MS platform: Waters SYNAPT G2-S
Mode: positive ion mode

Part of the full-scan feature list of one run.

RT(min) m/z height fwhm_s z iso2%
7.44 813.449 6.4e2 16 - -
7.46 285.206 4.1e2 7 - -
7.48 812.430 3.9e2 7 - -
7.51 334.235 4.0e2 8 - -
7.53 337.235 9.7e2 8 - -
7.53 353.208 4.2e2 8 - -
7.56 346.310 2.0e3 6 - -
7.56 350.254 1.4e3 24 - -
7.56 413.134 4.7e2 9 - -
7.56 171.149 3.6e2 22 - -
7.58 323.162 4.8e2 9 - -
7.59 307.188 1.8e3 9 1 -
7.61 974.489 6.2e2 8 - -
7.64 175.133 6.5e3 3 - -
7.64 103.076 5.8e3 3 - -
7.64 975.506 4.2e2 9 - -
7.68 228.269 5.8e2 4 - -
7.70 292.225 5.1e2 16 - -
7.70 413.138 4.4e2 5 - -
7.71 280.264 6.4e2 3 - -
7.71 263.237 4.3e2 6 - -
7.73 335.220 7.8e2 4 - -
7.73 732.545 4.4e2 6 - -
7.73 975.495 4.3e2 9 - -
7.73 277.217 3.7e2 8 - -
7.75 334.234 2.0e3 5 1 -
7.75 350.208 7.4e2 5 - -
7.75 242.285 5.4e2 4 - -
7.76 839.287 2.6e3 3 1 -
7.76 823.314 2.6e3 3 - -
7.76 494.325 9.3e2 3 - -
7.76 227.201 3.8e2 4 - -
7.78 818.358 2.0e3 3 - -
7.80 320.256 5.4e2 10 - -
7.83 812.441 1.6e3 28 - -
7.86 454.354 4.4e2 6 - -
7.88 327.078 1.8e3 5 - -
7.88 139.988 3.5e2 36 - -
7.90 255.280 4.9e2 7 - -
7.93 318.241 1.7e3 4 - -
